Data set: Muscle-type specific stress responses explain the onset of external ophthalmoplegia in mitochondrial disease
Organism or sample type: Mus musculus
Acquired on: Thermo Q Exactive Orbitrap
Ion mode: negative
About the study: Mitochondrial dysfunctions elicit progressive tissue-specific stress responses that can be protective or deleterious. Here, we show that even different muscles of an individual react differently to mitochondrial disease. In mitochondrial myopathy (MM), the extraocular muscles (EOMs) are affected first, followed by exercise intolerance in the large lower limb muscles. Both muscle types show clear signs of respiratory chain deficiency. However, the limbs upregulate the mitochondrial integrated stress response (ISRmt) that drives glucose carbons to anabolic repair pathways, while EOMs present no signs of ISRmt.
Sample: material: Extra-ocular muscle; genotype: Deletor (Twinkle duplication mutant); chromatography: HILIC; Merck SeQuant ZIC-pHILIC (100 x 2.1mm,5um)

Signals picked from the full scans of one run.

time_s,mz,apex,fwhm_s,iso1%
1226,87.045,1.9e5,5,-
1227,227.202,1.9e5,14,-
1228,213.078,2.3e5,17,-
1230,60.981,4.3e6,6,-
1230,74.994,7.6e5,20,-
1234,60.010,4.3e5,6,-
1234,101.025,2.5e5,13,-
1234,100.986,2.1e5,13,-
1236,156.943,1.5e5,5,-
1237,116.960,2.0e5,20,-
1239,134.961,3.6e5,27,-
1240,190.919,1.6e5,8,-
1241,61.044,4.8e5,13,-
1241,61.056,3.5e5,56,-
1241,129.092,2.0e5,24,-
1243,60.998,1.7e6,5,-
1245,87.045,1.8e5,10,-
1249,256.236,2.3e5,20,-
1251,59.985,3.0e5,21,-
1252,120.972,2.5e5,82,-
1252,86.025,1.8e5,12,-
1253,101.025,2.7e5,11,-
1255,98.967,2.0e5,14,-
1257,74.025,2.7e5,31,-
1258,90.972,1.4e6,276,-
1258,102.056,3.2e5,97,-
1258,148.962,2.8e5,31,-
1261,156.943,2.6e5,18,-
1267,128.035,1.8e5,15,-
1269,60.988,1.9e6,11,-
1270,112.052,9.8e5,26,-
1270,134.961,2.4e5,7,-
1271,121.041,3.8e5,20,-
1275,100.986,1.9e5,7,-
1276,129.092,2.4e5,26,-
1283,60.998,1.5e6,8,-
1284,60.988,2.0e6,5,-
1284,75.009,2.7e5,13,-
1284,98.025,1.9e5,10,-
1287,60.955,3.5e5,40,-
1289,213.078,3.7e5,23,-
1289,165.041,3.6e5,67,-
1294,86.025,2.6e5,25,-
1299,227.201,3.2e5,16,-
1305,61.005,4.4e6,5,-
1307,60.998,1.5e6,11,-
1308,199.170,2.9e5,28,-
1310,91.649,2.0e5,22,-
1311,87.045,2.9e5,79,-
1312,62.013,2.4e5,16,-
1313,100.946,4.1e5,30,-
1313,121.041,3.4e5,79,-
1314,60.980,3.7e6,7,-
1314,227.202,2.8e5,6,-
1316,98.949,1.1e6,30,-
1318,213.078,3.4e5,17,-
1318,114.056,1.6e5,10,-
1320,135.945,4.0e5,65,-
1322,239.059,2.9e5,17,-
1323,60.997,1.6e6,5,-
1323,102.056,2.9e5,12,-
1324,61.007,1.7e6,6,-
1324,115.040,3.1e5,26,-
1325,60.981,2.6e6,5,-
1325,169.098,2.7e5,16,-
1325,72.009,2.4e5,12,-
1330,166.054,1.2e6,131,-
1330,117.020,2.4e5,26,-
1331,61.006,5.5e6,12,-
1331,73.030,2.4e5,12,-
1335,199.170,2.9e5,30,-
1338,60.987,1.1e6,7,-
1338,60.999,1.0e6,11,-
1338,154.087,2.3e5,8,-
1341,60.010,1.1e6,11,-
1342,62.013,3.3e5,37,-
1342,227.201,2.8e5,42,-
1348,102.056,3.6e5,25,-
1349,60.998,1.9e6,14,-
1352,213.078,3.6e5,35,-
1355,265.147,3.3e5,7,-
1355,165.041,2.7e5,11,-
1358,75.009,1.6e5,11,-
1359,60.988,1.8e6,5,-
1359,90.028,2.8e5,18,-
1360,171.139,2.5e5,11,-
1363,60.980,4.9e6,6,-
1365,61.006,1.9e6,7,-
1365,239.059,2.2e5,14,-
1366,239.140,1.9e5,16,-
1370,265.148,3.1e5,14,-
1370,169.098,2.6e5,28,-
1372,60.998,1.5e6,18,-
1373,116.072,2.3e5,8,-
1375,60.988,2.1e6,8,-
1377,165.041,2.2e5,12,-
1378,62.013,2.9e5,31,-
1379,117.020,2.8e5,10,-
1382,60.022,3.3e5,13,-
1383,233.154,2.4e5,11,-
